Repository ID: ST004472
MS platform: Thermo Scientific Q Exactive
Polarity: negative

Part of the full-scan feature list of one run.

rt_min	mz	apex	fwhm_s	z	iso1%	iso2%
10.25	207.945	9.3e4	85	-	-	-
10.26	334.933	2.8e4	63	-	-	-
10.28	223.919	3.1e4	80	-	-	-
10.29	140.963	9.5e4	3	-	-	-
10.29	265.903	2.0e4	69	-	-	-
10.30	186.958	5.5e4	69	-	-	-
10.30	353.881	1.7e4	59	-	-	-
10.31	140.964	9.0e4	2	-	-	-
10.32	292.923	5.4e4	67	-	-	-
10.32	204.924	1.7e4	49	-	-	-
10.32	141.071	9.3e4	3	-	-	-
10.32	119.058	2.0e4	13	-	-	-
10.32	155.063	1.9e4	33	-	-	-
10.33	337.908	3.3e4	58	-	-	-
10.33	271.936	2.1e4	52	-	-	-
10.34	140.962	9.5e4	6	-	-	-
10.35	140.964	8.9e4	2	-	-	-
10.35	180.066	3.3e4	83	-	-	-
10.36	355.920	2.1e4	65	-	-	-
10.36	252.930	8.6e4	70	-	-	-
10.37	329.883	1.7e4	70	-	-	-
10.39	150.015	2.6e4	34	-	-	-
10.40	231.943	7.4e4	61	-	-	-
10.40	305.922	2.0e4	82	-	-	-
10.41	358.894	2.8e4	58	-	-	-
10.42	146.910	5.0e4	8	-	-	-
10.42	273.917	4.5e4	76	-	-	-
10.42	401.898	1.9e4	37	-	-	-
10.45	140.964	1.0e5	4	-	-	-
10.45	120.987	2.1e4	15	-	-	-
10.46	74.024	2.9e4	46	-	-	-
10.47	268.904	3.4e4	62	-	-	-
10.48	267.095	6.1e4	5	-	-	-
10.48	201.124	1.9e4	5	-	-	-
10.48	141.071	1.0e5	8	-	-	-
10.48	119.058	1.9e4	22	-	-	-
10.49	147.024	4.8e4	10	-	-	-
10.49	121.073	1.8e4	9	-	-	-
10.49	155.064	1.7e4	9	-	-	-
10.49	119.059	1.6e4	4	-	-	-
10.51	377.900	1.8e4	51	-	-	-
10.52	316.921	3.4e4	49	-	-	-
10.53	309.039	2.6e4	18	-	-	-
10.53	308.896	2.4e4	65	-	-	-
10.54	147.022	5.4e4	23	-	-	-
10.56	211.946	1.9e4	41	-	-	-
10.57	140.962	9.9e4	9	-	-	-
10.57	210.949	1.7e4	43	-	-	-
10.60	124.004	1.6e4	9	-	-	-
10.62	242.151	1.7e4	6	-	-	-
10.63	141.071	1.0e5	5	-	-	-
10.63	146.909	5.4e4	3	-	-	-
10.66	209.949	1.2e5	51	-	-	-
10.69	146.909	5.8e4	2	-	-	-
10.69	74.024	2.9e4	6	-	-	-
10.69	164.963	1.9e4	51	-	-	-
10.71	141.070	1.2e5	4	-	-	-
10.71	147.022	5.5e4	22	-	-	-
10.71	121.072	2.2e4	32	-	-	-
10.71	201.116	1.8e4	26	-	-	-
10.72	221.066	4.9e4	2	-	-	-
10.74	146.908	6.0e4	2	-	-	-
10.75	74.024	3.3e4	6	-	-	-
10.75	114.936	1.6e4	15	-	-	-
10.76	201.118	2.0e4	2	-	-	-
10.78	140.963	1.2e5	2	-	-	-
10.78	146.909	5.7e4	4	-	-	-
10.81	120.987	2.3e4	9	-	-	-
10.81	154.940	1.8e4	20	-	-	-
10.82	147.024	5.3e4	4	-	-	-
10.87	206.974	4.5e4	74	-	-	-
10.88	146.910	4.7e4	4	-	-	-
10.91	120.987	2.3e4	6	-	-	-
10.91	118.976	1.8e4	6	-	-	-
10.91	154.941	1.6e4	6	-	-	-
10.94	313.930	2.5e4	17	-	-	-
10.94	200.932	3.0e4	6	-	-	-
10.96	224.078	1.6e4	9	-	-	-
10.98	320.047	6.6e4	19	-	-	-
11.00	176.984	6.1e4	47	-	-	-
11.01	146.908	5.8e4	6	-	-	-
11.01	200.935	4.0e4	5	-	-	-
11.01	126.859	2.2e4	10	-	-	-
11.01	367.029	1.6e4	6	-	-	-
11.02	278.999	1.7e4	19	-	-	-
11.03	124.004	2.0e4	32	-	-	-
11.03	173.957	4.6e4	26	-	-	-
11.03	234.149	3.8e4	14	-	-	-
11.03	201.114	3.8e4	5	-	-	-
11.03	268.049	1.7e4	17	-	-	-
11.03	198.954	1.7e4	23	-	-	-
11.04	196.025	1.2e5	18	-	-	-
11.04	197.043	3.2e4	18	-	-	-
11.04	121.072	2.8e4	36	-	-	-
11.04	266.110	2.1e4	8	-	-	-
11.04	258.985	2.0e4	45	-	-	-
11.04	243.992	1.6e4	67	-	-	-
11.04	136.017	2.4e4	11	-	-	-
11.04	272.161	2.3e4	7	-	-	-
11.04	122.976	1.8e4	15	-	-	-
11.05	126.950	2.2e4	13	-	-	-
11.05	85.004	2.0e4	20	-	-	-
11.05	208.934	1.8e4	23	-	-	-
11.06	232.979	7.6e4	22	-	-	-
11.06	174.954	3.2e4	22	-	-	-
11.06	156.944	2.0e4	20	-	-	-
11.06	179.114	2.0e4	10	-	-	-
11.06	137.027	4.5e4	16	-	-	-
11.06	257.015	2.7e4	22	-	-	-
11.06	169.061	2.4e4	12	-	-	-
11.06	112.004	2.0e4	31	-	-	-
11.06	138.031	1.6e4	10	-	-	-
11.07	166.062	9.7e4	18	-	-	-
11.07	120.020	9.3e4	15	-	-	-
11.07	241.046	2.9e4	22	-	-	-
11.07	95.010	2.0e4	24	-	-	-
11.07	137.986	2.0e4	16	-	-	-
11.07	180.030	1.7e4	27	-	-	-
11.07	116.972	8.2e4	41	-	-	-
11.07	234.975	5.5e4	51	-	-	-
11.07	167.071	4.4e4	16	-	-	-
11.07	180.087	3.1e4	9	-	-	-
11.07	163.025	2.9e4	10	-	-	-
11.07	185.056	2.4e4	18	-	-	-
11.07	298.060	2.1e4	27	-	-	-
11.07	404.178	1.7e4	6	-	-	-
11.08	221.030	1.2e5	17	-	-	-
11.08	267.090	8.6e4	20	-	-	-
11.08	197.048	5.3e4	11	-	-	-
11.08	117.001	3.8e4	11	-	-	-
11.08	101.006	3.0e4	12	-	-	-
11.08	398.123	2.9e4	21	-	-	-
11.08	138.987	2.5e4	14	-	-	-
11.08	223.133	2.3e4	22	-	-	-
11.08	94.951	1.9e4	32	-	-	-
11.08	325.165	1.8e4	63	-	-	-
11.09	121.014	9.7e4	14	-	-	-
11.09	180.037	8.2e4	12	-	-	-
11.09	151.040	7.4e4	599	-	-	-
11.09	200.050	6.0e4	12	-	-	-
11.09	217.011	5.5e4	11	-	-	-
11.09	127.015	2.1e4	24	-	-	-
11.09	145.025	1.9e4	25	-	-	-
11.09	180.958	1.7e4	45	-	-	-
11.09	235.121	1.7e4	15	-	-	-
11.09	165.022	1.1e5	11	-	-	-
11.09	103.040	6.3e4	309	-	-	-
11.09	173.004	2.5e4	16	-	-	-
11.09	155.947	2.3e4	24	-	-	-
11.09	140.986	2.0e4	13	-	-	-
11.09	213.051	1.9e4	17	-	-	-
11.10	304.085	4.6e4	20	-	-	-
11.10	197.994	3.2e4	19	-	-	-
11.10	126.859	2.1e4	14	-	-	-
11.10	123.020	2.0e4	20	-	-	-
11.10	198.991	2.0e4	19	-	-	-
11.10	197.028	1.7e4	8	-	-	-
11.10	232.924	1.6e4	23	-	-	-
11.10	167.038	1.6e4	9	-	-	-
11.11	241.018	4.4e4	51	-	-	-
11.11	302.054	1.8e4	22	-	-	-
11.11	111.031	1.5e4	9	-	-	-
11.11	159.056	1.7e4	14	-	-	-
11.12	355.187	2.5e4	14	-	-	-
11.12	223.028	1.8e4	16	-	-	-
11.13	84.009	3.6e4	20	-	-	-
11.13	298.177	1.7e4	14	-	-	-
11.14	198.124	2.6e4	8	-	-	-
11.14	189.900	2.3e4	17	-	-	-
11.14	258.145	3.4e4	10	-	-	-
11.14	369.096	1.9e4	24	-	-	-
11.15	217.989	2.1e4	15	-	-	-
11.15	205.000	1.7e4	45	-	-	-
11.16	139.015	1.8e4	27	-	-	-
11.16	237.950	1.6e4	7	-	-	-
11.17	213.015	4.2e4	27	-	-	-
11.19	205.997	2.1e4	39	-	-	-
11.21	204.000	1.2e5	51	-	-	-
11.21	158.939	3.8e4	22	-	-	-
11.21	77.015	1.7e4	24	-	-	-
11.23	257.052	1.8e4	10	-	-	-
11.23	238.994	2.0e4	49	-	-	-
11.24	187.009	4.8e4	39	-	-	-
11.24	159.965	1.6e4	146	-	-	-
11.25	74.024	4.4e4	42	-	-	-
11.26	125.900	1.5e4	7	-	-	-
11.28	224.067	2.4e4	22	-	-	-
11.29	306.076	1.9e4	4	-	-	-
11.29	77.015	1.8e4	5	-	-	-
11.29	124.003	1.7e4	2	-	-	-
11.30	184.032	4.0e4	8	-	-	-
11.31	145.087	1.9e4	31	-	-	-
11.32	288.977	1.8e4	30	-	-	-
11.32	124.003	1.6e4	3	-	-	-
11.33	224.023	2.1e4	41	-	-	-
11.33	278.985	1.9e4	27	-	-	-
11.33	178.978	1.7e4	32	-	-	-
11.34	200.933	6.4e4	4	-	-	-
11.35	146.908	6.2e4	4	-	-	-
11.36	120.988	2.5e4	8	-	-	-
11.38	176.980	2.9e4	25	-	-	-
11.38	120.986	2.7e4	30	-	-	-
11.38	77.015	1.8e4	3	-	-	-
11.38	124.003	1.7e4	4	-	-	-
11.39	379.003	2.0e4	27	-	-	-
11.41	124.003	1.9e4	3	-	-	-
11.41	219.977	2.0e4	25	-	-	-
11.43	529.037	1.7e4	26	-	-	-
11.43	416.972	1.6e4	21	-	-	-
11.44	299.006	5.8e4	23	-	-	-
11.45	318.995	4.2e4	34	-	-	-
11.45	218.006	7.5e4	29	-	-	-
11.45	286.003	7.5e4	46	-	-	-
11.45	256.995	3.6e4	35	-	-	-
11.45	118.969	2.9e4	40	-	-	-
11.45	450.009	2.8e4	30	-	-	-
11.46	158.989	7.5e4	59	-	-	-
11.46	400.998	3.7e4	30	-	-	-
11.46	127.996	2.6e4	42	-	-	-
11.46	254.948	1.7e4	36	-	-	-
11.48	147.024	5.3e4	5	-	-	-
11.48	236.971	2.0e4	47	-	-	-
11.48	232.975	4.0e4	18	-	-	-
11.49	366.033	2.8e4	20	-	-	-
11.50	344.038	2.0e4	20	-	-	-
11.50	406.167	1.6e4	28	-	-	-
11.50	305.023	5.1e4	34	-	-	-
11.50	368.006	5.0e4	39	-	-	-
11.50	237.992	3.5e4	23	-	-	-
11.50	74.988	1.8e4	4	-	-	-
11.51	157.994	4.6e4	55	-	-	-
11.51	219.007	1.6e4	29	-	-	-
11.52	121.072	2.8e4	13	-	-	-
11.52	359.014	2.7e4	19	-	-	-
11.52	463.009	2.4e4	22	-	-	-
11.53	106.041	6.7e4	24	-	-	-
11.53	162.019	5.8e4	21	-	-	-
11.53	74.024	4.1e4	11	-	-	-
11.53	381.007	3.4e4	21	-	-	-
11.53	220.996	3.1e4	26	-	-	-
11.53	124.004	2.1e4	19	-	-	-
11.53	77.015	2.1e4	5	-	-	-
11.53	345.034	1.9e4	25	-	-	-
11.53	338.998	1.8e4	25	-	-	-
11.54	447.034	6.1e4	30	1	24	-
11.54	343.037	5.9e4	24	-	-	-
11.54	261.028	3.6e4	29	-	-	-
11.54	238.989	3.2e4	27	-	-	-
11.54	425.040	2.2e4	18	-	-	-
11.54	367.028	2.0e4	31	-	-	-
11.55	162.940	6.5e4	192	-	-	-
11.55	405.024	2.9e4	21	-	-	-
11.55	170.007	1.9e4	5	-	-	-
11.55	322.967	1.7e4	13	-	-	-
11.55	82.041	1.6e4	104	-	-	-
11.56	146.908	6.0e4	7	-	-	-
11.56	115.003	6.0e4	10	-	-	-
11.56	470.995	2.2e4	14	-	-	-
11.56	74.988	2.1e4	14	-	-	-
11.56	388.992	1.7e4	38	-	-	-
11.57	88.004	1.0e5	9	-	-	-
11.57	159.015	9.0e4	62	-	-	-
11.57	262.955	4.6e4	180	-	-	-
11.57	306.989	3.0e4	8	-	-	-
11.57	121.073	1.9e4	4	-	-	-
11.57	245.077	1.5e4	5	-	-	-
11.57	77.015	2.1e4	8	-	-	-
11.57	225.051	1.8e4	6	-	-	-
11.57	552.998	1.7e4	19	-	-	-
11.58	181.014	3.4e4	8	-	-	-
11.58	132.982	3.4e4	7	-	-	-
11.58	145.025	3.0e4	7	-	-	-
11.58	173.081	2.0e4	9	-	-	-
11.58	90.971	1.8e4	7	-	-	-
11.59	515.102	4.5e4	6	1	27	-
11.59	242.078	3.6e4	5	-	-	-
11.59	130.051	2.6e4	11	-	-	-
11.59	264.979	1.8e4	84	-	-	-
11.59	146.046	1.7e4	5	-	-	-
11.59	266.045	2.1e4	4	-	-	-
11.59	102.019	2.1e4	8	-	-	-
11.61	141.030	8.2e4	4	-	-	-
11.61	220.944	4.7e4	136	-	-	-
11.61	127.026	2.6e4	6	-	-	-
11.61	157.025	2.0e4	7	-	-	-
11.61	190.022	1.8e4	5	-	-	-
11.62	167.013	1.7e4	8	-	-	-
11.63	286.916	3.1e4	143	-	-	-
11.63	305.922	2.2e4	111	-	-	-
11.64	124.007	3.8e4	6	-	-	-
11.66	120.988	2.1e4	6	-	-	-
11.66	121.073	1.7e4	6	-	-	-
11.67	265.929	2.5e4	109	-	-	-
11.68	172.025	2.0e4	6	-	-	-
11.69	147.024	5.7e4	5	-	-	-
11.69	129.019	4.7e4	12	-	-	-
11.71	114.936	1.9e4	8	-	-	-
11.73	146.908	8.1e4	9	-	-	-
11.73	308.896	1.8e4	76	-	-	-
11.75	292.061	3.1e4	9	-	-	-
11.77	141.069	9.7e4	6	-	-	-
11.77	227.067	3.1e4	17	-	-	-
11.77	518.101	4.0e4	7	1	27	-
11.78	180.087	2.6e4	28	-	-	-
11.78	120.988	2.1e4	5	-	-	-
11.78	126.860	1.9e4	6	-	-	-
11.78	217.011	1.7e4	91	-	-	-
11.78	326.908	1.6e4	133	-	-	-
11.78	154.941	1.6e4	5	-	-	-
11.79	74.024	3.1e4	9	-	-	-
11.80	171.066	5.8e4	17	-	-	-
11.80	391.017	1.8e4	6	-	-	-
11.81	328.022	4.5e4	7	-	-	-
11.81	126.859	2.2e4	37	-	-	-
11.81	154.939	2.0e4	40	-	-	-
11.82	412.999	1.8e4	6	-	-	-
11.84	141.069	9.1e4	5	-	-	-
11.87	204.913	3.9e4	105	-	-	-
11.87	94.951	1.6e4	34	-	-	-
11.88	96.977	3.9e4	124	-	-	-
11.89	222.936	1.9e4	80	-	-	-
11.89	126.860	2.0e4	8	-	-	-
11.89	120.987	1.9e4	3	-	-	-
11.90	146.910	6.9e4	14	-	-	-
11.91	155.063	1.9e4	18	-	-	-
11.94	140.964	9.9e4	8	-	-	-
11.95	147.024	7.3e4	7	-	-	-
11.95	155.064	1.7e4	5	-	-	-
11.96	165.019	6.8e4	19	-	-	-
11.97	295.024	2.6e4	6	-	-	-
11.97	77.015	1.6e4	6	-	-	-
11.99	141.070	1.0e5	10	-	-	-
11.99	126.951	2.1e4	18	-	-	-
11.99	119.058	1.7e4	18	-	-	-
12.02	147.025	4.1e4	4	-	-	-
12.02	180.926	1.9e4	80	-	-	-
12.04	139.999	4.3e4	7	-	-	-
12.06	74.024	3.8e4	15	-	-	-
12.07	187.097	6.7e4	8	-	-	-
12.08	121.072	2.4e4	13	-	-	-
12.08	124.004	1.6e4	20	-	-	-
12.10	158.009	2.8e4	7	-	-	-
12.10	185.020	2.4e4	6	-	-	-
12.11	140.964	1.0e5	3	-	-	-
12.13	140.962	9.6e4	3	-	-	-
12.13	141.069	7.4e4	3	-	-	-
12.14	77.015	1.9e4	10	-	-	-
12.15	141.071	1.0e5	6	-	-	-
12.21	141.070	9.9e4	3	-	-	-
12.23	331.958	3.9e4	107	-	-	-
12.23	120.988	2.1e4	8	-	-	-
12.23	126.860	1.9e4	8	-	-	-
12.23	124.004	1.7e4	13	-	-	-
12.23	379.881	1.6e4	87	-	-	-
12.27	231.943	4.0e4	79	-	-	-
12.28	289.948	6.1e4	107	-	-	-
12.29	121.072	2.3e4	21	-	-	-
12.29	155.063	2.0e4	54	-	-	-
12.29	212.067	1.6e4	18	-	-	-
12.32	209.949	2.9e4	69	-	-	-
12.32	225.911	1.8e4	83	-	-	-
12.32	118.975	1.8e4	26	-	-	-
12.34	265.987	1.7e4	127	-	-	-
12.35	252.930	6.1e4	82	-	-	-
12.36	147.024	7.9e4	5	-	-	-
12.37	155.064	1.8e4	9	-	-	-
12.38	413.961	1.6e4	95	-	-	-
12.38	114.056	1.6e4	22	-	-	-
12.39	141.071	1.0e5	4	-	-	-
12.40	211.882	9.4e4	115	-	-	-
12.40	148.970	8.9e4	193	-	-	-
12.40	145.014	1.6e4	23	-	-	-
12.41	154.940	1.9e4	17	-	-	-
12.42	147.970	2.1e4	112	-	-	-
12.43	307.024	6.2e4	7	-	-	-
12.44	147.022	8.7e4	61	-	-	-
12.44	74.024	3.4e4	24	-	-	-
12.44	337.908	2.1e4	80	-	-	-
12.45	140.964	1.0e5	11	-	-	-
12.45	162.960	8.0e4	136	-	-	-
12.46	126.859	2.2e4	8	-	-	-
12.46	154.940	2.0e4	7	-	-	-
12.46	94.951	1.5e4	26	-	-	-
12.46	85.974	1.8e4	26	-	-	-
12.48	355.920	2.9e4	103	-	-	-
12.48	126.951	2.0e4	2	-	-	-
12.50	310.877	1.7e4	136	-	-	-
12.52	347.990	2.2e4	127	-	-	-
12.53	147.963	5.3e4	145	-	-	-
12.57	186.958	2.6e4	78	-	-	-
12.59	111.025	1.7e4	120	-	-	-
12.61	141.070	1.0e5	14	-	-	-
12.61	119.058	1.8e4	53	-	-	-
12.61	371.951	1.7e4	92	-	-	-
12.62	140.962	1.0e5	6	-	-	-
12.63	249.955	8.4e4	117	-	-	-
12.65	183.983	6.2e4	94	-	-	-
12.65	313.909	3.2e4	98	-	-	-
12.66	273.917	3.7e4	88	-	-	-
12.66	358.894	2.5e4	82	-	-	-
